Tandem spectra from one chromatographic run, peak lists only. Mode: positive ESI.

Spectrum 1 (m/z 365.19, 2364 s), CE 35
# minor (0-5%)
346.43
# intermediate (5-25%)
110.07; 149.99; 266.04; 320.23; 347.10; 348.09
# dominant (25-100%)
337.10

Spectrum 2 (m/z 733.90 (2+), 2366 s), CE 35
# minor (0-5%)
480.17; 545.05; 602.29; 636.78; 1072.53
# intermediate (5-25%)
536.93; 554.37; 575.32; 579.32; 609.81; 610.99; 611.80; 618.91; 620.30; 645.64; 650.68; 654.44; 707.46; 715.01; 716.09; 757.39; 822.53; 921.53; 973.63; 1034.60; 1102.56; 1149.69
# dominant (25-100%)
659.39; 668.41

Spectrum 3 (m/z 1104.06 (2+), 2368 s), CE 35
# intermediate (5-25%)
875.20; 884.23; 921.54; 931.63; 933.47; 940.63; 954.45; 965.54; 967.84; 974.24; 982.13; 983.29; 988.85; 990.01; 997.31; 998.13; 1030.43; 1031.03; 1038.00; 1038.67; 1045.86; 1059.63; 1062.71; 1072.76; 1077.65; 1090.85; 1276.67; 1389.92
# dominant (25-100%)
972.45; 1039.35; 1047.49; 1054.75; 1081.52; 1085.76; 1086.82; 1090.03

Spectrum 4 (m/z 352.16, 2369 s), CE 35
# minor (0-5%)
308.07
# intermediate (5-25%)
236.63; 237.27; 253.09
# dominant (25-100%)
334.12

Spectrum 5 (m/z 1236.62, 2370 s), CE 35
# minor (0-5%)
658.34; 794.55; 804.47; 872.42; 1022.35; 1219.65
# intermediate (5-25%)
579.45; 909.50; 921.50; 991.55; 1008.70; 1009.72; 1024.44; 1034.61; 1108.69; 1121.67; 1123.51; 1137.62; 1149.73; 1174.74; 1190.61; 1200.37; 1201.59; 1208.67
# dominant (25-100%)
1131.65; 1218.66

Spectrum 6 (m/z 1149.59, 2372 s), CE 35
# minor (0-5%)
1003.60
# intermediate (5-25%)
480.30; 551.38; 595.45; 670.35; 694.63; 707.42; 785.47; 804.47; 807.29; 822.55; 904.73; 906.70; 917.54; 921.52; 935.52; 1016.58; 1018.57; 1021.65; 1032.53; 1035.72; 1036.65; 1050.51; 1103.62; 1104.66; 1110.05; 1113.76; 1114.71; 1120.62; 1121.71; 1130.95; 1132.60
# dominant (25-100%)
579.36; 922.59; 1034.62; 1131.66

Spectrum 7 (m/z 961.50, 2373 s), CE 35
# intermediate (5-25%)
345.05; 441.10; 458.18; 504.43; 526.14; 640.05; 683.13; 732.59; 770.01; 780.61; 797.39; 825.18; 923.41; 928.84; 939.47; 940.78
# dominant (25-100%)
413.04; 473.20; 554.14; 571.16; 572.14; 589.29; 617.48; 657.46; 667.28; 684.37; 685.33; 702.25; 798.23; 815.42; 846.08; 846.72; 924.95; 942.88; 943.81; 944.58

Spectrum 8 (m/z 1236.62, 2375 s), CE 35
# minor (0-5%)
480.35; 561.31; 658.39; 1119.64; 1123.44; 1190.73
# intermediate (5-25%)
578.86; 579.49; 794.42; 804.54; 909.58; 921.55; 991.54; 1008.79; 1034.62; 1103.66; 1108.68; 1121.61; 1137.69; 1200.47; 1201.60; 1208.71; 1218.02; 1219.60
# dominant (25-100%)
1009.56; 1131.57; 1218.65

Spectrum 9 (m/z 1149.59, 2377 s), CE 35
# minor (0-5%)
571.39; 1032.61; 1103.85
# intermediate (5-25%)
480.34; 551.41; 561.31; 692.40; 694.29; 707.51; 804.58; 807.52; 822.50; 904.55; 906.56; 920.96; 921.64; 935.56; 937.48; 1016.63; 1021.56; 1033.92; 1036.48; 1050.40; 1060.66; 1086.22; 1103.13; 1104.69; 1113.68; 1114.52; 1121.70; 1132.73
# dominant (25-100%)
579.18; 922.69; 1034.77; 1130.99; 1131.72

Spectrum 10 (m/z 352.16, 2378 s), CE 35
# minor (0-5%)
308.04
# intermediate (5-25%)
237.14; 252.98
# dominant (25-100%)
334.11

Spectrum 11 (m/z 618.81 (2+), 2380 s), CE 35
# intermediate (5-25%)
480.33; 495.74; 496.73; 503.98; 511.58; 517.95; 524.28; 525.08; 551.69; 553.30; 554.90; 557.54; 558.95; 560.24; 561.34; 562.28; 569.36; 574.04; 575.15; 581.90; 583.03; 595.91; 598.01; 599.00; 604.85; 658.32; 872.40; 909.41; 921.50; 1024.53
# dominant (25-100%)
505.14; 566.33; 579.39; 600.04; 601.04; 609.86

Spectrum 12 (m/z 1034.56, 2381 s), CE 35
# intermediate (5-25%)
334.18; 352.05; 462.20; 480.25; 534.33; 551.21; 555.31; 561.28; 683.46; 692.67; 707.42; 804.34; 820.58; 822.39; 897.53; 903.46; 911.74; 917.44; 919.69; 921.31; 972.41; 973.43; 987.84; 988.93; 989.62; 998.77; 1005.79; 1015.78; 1017.52
# dominant (25-100%)
579.43; 807.09; 807.69; 906.46; 935.65; 1006.69; 1016.56

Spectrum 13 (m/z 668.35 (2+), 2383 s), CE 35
# intermediate (5-25%)
517.84; 532.09; 545.38; 546.94; 553.44; 566.34; 567.35; 573.85; 578.30; 596.10; 602.99; 608.93; 610.01; 611.03; 611.97; 616.00; 618.90; 622.12; 624.17; 649.20; 707.39; 757.42; 822.60; 893.75; 921.51; 973.52
# dominant (25-100%)
554.20; 575.13; 579.35; 632.09; 645.55; 648.14; 649.85; 650.80; 654.43; 659.33

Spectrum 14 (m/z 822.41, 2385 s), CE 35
# intermediate (5-25%)
579.30
# dominant (25-100%)
804.34

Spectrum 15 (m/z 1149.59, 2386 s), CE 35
# minor (0-5%)
551.47; 561.40; 906.53; 919.62
# intermediate (5-25%)
462.34; 480.33; 694.28; 707.49; 785.21; 804.39; 807.38; 822.46; 903.39; 904.43; 935.60; 937.63; 1012.73; 1016.65; 1018.64; 1021.62; 1032.52; 1036.62; 1050.66; 1103.63; 1104.73; 1113.13; 1113.83; 1114.71; 1121.68; 1130.80; 1132.91
# dominant (25-100%)
579.35; 921.58; 922.51; 1034.58; 1131.67

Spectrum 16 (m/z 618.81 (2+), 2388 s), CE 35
# intermediate (5-25%)
480.34; 482.13; 490.74; 495.95; 511.80; 517.86; 524.11; 525.15; 539.05; 552.45; 553.36; 558.90; 560.29; 561.43; 562.33; 574.03; 575.12; 582.05; 583.17; 595.78; 596.49; 597.93; 599.23; 604.79; 658.35; 794.54; 872.43; 909.59; 1024.58
# dominant (25-100%)
503.90; 505.07; 566.33; 579.34; 600.01; 600.97; 609.85

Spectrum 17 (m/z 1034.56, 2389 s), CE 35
# intermediate (5-25%)
334.30; 352.22; 462.22; 480.47; 551.24; 578.79; 676.33; 683.52; 692.58; 707.35; 782.19; 789.47; 806.97; 820.56; 822.36; 903.59; 906.06; 911.89; 917.51; 919.57; 921.60; 963.15; 987.88; 998.48; 999.60; 1006.07; 1014.03; 1017.66
# dominant (25-100%)
579.41; 804.38; 807.64; 906.72; 935.48; 1006.73; 1015.98; 1016.67

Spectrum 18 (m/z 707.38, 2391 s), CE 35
# minor (0-5%)
612.83; 671.28
# intermediate (5-25%)
480.31; 551.30; 561.30; 570.82; 688.95; 689.88
# dominant (25-100%)
579.29

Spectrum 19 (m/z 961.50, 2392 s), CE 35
# intermediate (5-25%)
343.07; 345.05; 458.04; 526.20; 542.12; 553.38; 554.31; 571.15; 609.34; 639.24; 640.27; 752.28; 770.15; 798.51; 847.36; 866.86; 914.34; 917.11; 924.85; 928.87; 932.09; 940.94
# dominant (25-100%)
504.44; 572.14; 589.06; 617.53; 657.32; 667.31; 684.67; 685.28; 702.24; 815.40; 846.55; 942.70; 943.72; 944.66

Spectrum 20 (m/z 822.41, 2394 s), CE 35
# intermediate (5-25%)
579.34
# dominant (25-100%)
804.40

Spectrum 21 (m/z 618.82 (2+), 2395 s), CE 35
# intermediate (5-25%)
480.28; 481.91; 483.10; 490.88; 495.95; 503.99; 511.64; 517.90; 524.17; 525.05; 552.32; 553.59; 555.08; 560.31; 561.35; 562.42; 574.02; 581.57; 582.25; 595.77; 597.88; 599.06; 658.47; 757.39; 794.54; 872.40; 909.58; 921.53; 1034.70
# dominant (25-100%)
505.24; 566.32; 579.33; 600.01; 601.03; 604.89; 609.92

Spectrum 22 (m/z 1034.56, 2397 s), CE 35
# intermediate (5-25%)
480.26; 551.38; 561.30; 584.52; 593.53; 683.40; 692.51; 707.33; 789.52; 804.41; 820.50; 888.54; 897.30; 898.28; 903.60; 911.83; 917.70; 919.66; 921.38; 940.05; 945.01; 963.22; 988.31; 989.29; 997.53; 999.55; 1006.16; 1014.26; 1015.67; 1017.81
# dominant (25-100%)
579.35; 807.47; 906.57; 935.48; 1006.82; 1016.61

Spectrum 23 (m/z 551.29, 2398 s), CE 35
# minor (0-5%)
337.40; 457.99; 505.25; 509.93
# intermediate (5-25%)
252.13; 253.14; 270.05; 324.15; 365.25; 419.32; 429.11; 436.98; 438.03; 457.03; 462.69; 479.49; 506.83; 507.96; 515.01; 516.05; 523.13; 530.97; 532.38; 550.92
# dominant (25-100%)
480.26; 533.16; 534.27

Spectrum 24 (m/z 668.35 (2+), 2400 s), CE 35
# intermediate (5-25%)
522.02; 531.81; 536.68; 546.19; 547.06; 554.94; 561.39; 567.56; 573.97; 578.36; 579.31; 588.05; 596.22; 602.01; 609.65; 610.75; 611.86; 618.88; 622.19; 623.79; 625.18; 626.33; 632.11; 645.74; 647.94; 659.32; 707.42; 757.56; 822.52; 921.52; 1008.48
# dominant (25-100%)
554.02; 575.25; 649.56; 650.47; 654.42

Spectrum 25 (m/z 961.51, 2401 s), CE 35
# intermediate (5-25%)
343.11; 413.29; 458.18; 504.32; 525.88; 553.89; 554.50; 571.42; 586.54; 589.11; 609.07; 657.02; 657.63; 770.34; 824.80; 838.88; 875.23; 896.35; 901.82; 903.84; 917.98; 924.55; 925.35; 928.34; 941.41
# dominant (25-100%)
617.44; 667.07; 684.41; 685.32; 702.19; 798.19; 815.41; 846.68; 942.79; 943.52; 944.58

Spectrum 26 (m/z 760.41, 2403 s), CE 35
# minor (0-5%)
601.25; 741.69
# intermediate (5-25%)
496.14; 530.26; 742.43
# dominant (25-100%)
611.20; 629.24

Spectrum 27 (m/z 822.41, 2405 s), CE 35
# minor (0-5%)
480.32
# intermediate (5-25%)
579.33
# dominant (25-100%)
803.76; 804.45

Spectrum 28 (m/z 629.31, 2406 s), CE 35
# minor (0-5%)
415.16; 498.16; 524.12; 584.27
# intermediate (5-25%)
302.17; 328.25; 383.18; 401.05; 417.19; 443.20; 494.23; 496.11; 512.19; 514.27; 516.28; 530.27; 583.29; 593.19; 594.18; 601.31; 610.60
# dominant (25-100%)
611.28

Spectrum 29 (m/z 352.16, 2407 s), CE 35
# minor (0-5%)
308.09
# intermediate (5-25%)
237.16; 253.09
# dominant (25-100%)
334.12

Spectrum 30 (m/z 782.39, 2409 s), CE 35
# minor (0-5%)
763.59
# intermediate (5-25%)
340.25; 552.25; 554.29; 623.32; 651.28; 764.56
# dominant (25-100%)
465.25; 667.43; 669.38; 765.47

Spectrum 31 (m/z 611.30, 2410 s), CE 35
# intermediate (5-25%)
267.15; 284.16; 338.06; 355.14; 365.17; 366.10; 382.51; 397.19; 399.26; 443.30; 451.25; 473.59; 479.10; 494.28; 495.64; 497.45; 498.30; 512.13; 516.97; 524.26; 547.60; 565.18; 566.37; 567.11; 575.10; 579.56; 583.23; 591.16; 596.41; 601.69
# dominant (25-100%)
328.15; 383.18; 496.25; 592.45; 593.25; 594.22

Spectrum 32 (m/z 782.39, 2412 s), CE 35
# minor (0-5%)
455.23
# intermediate (5-25%)
340.35; 552.24; 554.30; 623.39; 651.25; 764.43
# dominant (25-100%)
465.24; 667.46; 669.41; 765.44

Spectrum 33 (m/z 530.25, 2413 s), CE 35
# minor (0-5%)
229.29; 300.13; 431.18; 495.09
# intermediate (5-25%)
187.02; 283.07; 302.25; 310.16; 318.03; 397.00; 413.01; 415.26; 417.07; 425.18; 443.15; 484.23; 485.21; 494.22; 502.29; 511.71; 513.22
# dominant (25-100%)
203.06; 215.02; 316.06; 328.09; 512.32

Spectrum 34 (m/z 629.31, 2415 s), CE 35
# minor (0-5%)
399.12; 497.47; 524.20; 594.20
# intermediate (5-25%)
302.09; 328.17; 383.24; 401.12; 415.32; 417.20; 443.29; 494.12; 496.09; 498.24; 512.19; 514.24; 516.26; 530.21; 583.25; 584.29; 593.43; 601.47; 610.63
# dominant (25-100%)
611.25

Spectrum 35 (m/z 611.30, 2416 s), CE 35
# intermediate (5-25%)
266.14; 267.06; 283.62; 338.12; 355.20; 365.36; 366.19; 397.23; 399.07; 443.09; 451.18; 474.93; 478.52; 479.27; 487.83; 494.18; 495.38; 498.32; 512.09; 517.04; 518.07; 524.29; 565.32; 566.39; 567.16; 575.09; 576.23; 583.36; 591.93; 592.56; 596.38
# dominant (25-100%)
328.13; 383.00; 496.18; 593.21; 594.11

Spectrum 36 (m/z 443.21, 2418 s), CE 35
# intermediate (5-25%)
283.26; 310.12; 330.15; 344.19; 356.23; 397.15; 399.02; 415.18; 424.50
# dominant (25-100%)
187.04; 215.02; 328.02; 425.16

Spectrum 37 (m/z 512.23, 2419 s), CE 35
# intermediate (5-25%)
187.01; 213.11; 229.17; 238.14; 239.16; 282.56; 283.35; 300.09; 310.28; 352.12; 369.11; 379.19; 380.05; 395.15; 398.48; 413.03; 417.92; 467.13; 468.05; 469.19; 476.12; 492.09; 493.15; 497.06
# dominant (25-100%)
214.90; 267.10; 284.15; 298.06; 328.13; 397.05; 399.12; 425.28; 465.96; 484.18; 494.10; 495.07

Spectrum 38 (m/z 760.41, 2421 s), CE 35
# minor (0-5%)
601.24
# intermediate (5-25%)
383.09; 496.20; 530.26; 742.39
# dominant (25-100%)
611.24; 629.29

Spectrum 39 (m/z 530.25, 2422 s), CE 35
# minor (0-5%)
229.15; 300.15; 431.23; 443.16; 458.25
# intermediate (5-25%)
187.11; 283.07; 302.05; 310.25; 318.03; 327.55; 397.12; 413.11; 415.24; 416.96; 425.12; 484.23; 485.30; 494.32; 495.24; 502.17; 511.54; 513.16
# dominant (25-100%)
202.99; 214.97; 316.21; 328.19; 512.24

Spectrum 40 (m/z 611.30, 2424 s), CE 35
# minor (0-5%)
475.12; 478.24; 576.13
# intermediate (5-25%)
266.29; 267.12; 283.88; 328.22; 338.17; 354.96; 365.52; 366.20; 397.33; 399.18; 443.11; 479.14; 487.43; 494.20; 497.16; 498.18; 512.22; 517.00; 518.03; 544.55; 553.09; 565.10; 566.24; 567.11; 575.04; 583.22; 591.16; 592.42; 601.56
# dominant (25-100%)
382.97; 496.08; 593.19; 594.11

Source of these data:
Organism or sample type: Homo sapiens
MS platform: Thermo LTQ XL
Method: gel loaded with 175ug_Peptide
Material: sweat
Fraction: gel slice 10
Treatment: exercise on treadmill
Sample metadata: chromatography: Reversed phase; Easy-Spray PepMap 50µm x 150µm, 100Å, 2µm
Project: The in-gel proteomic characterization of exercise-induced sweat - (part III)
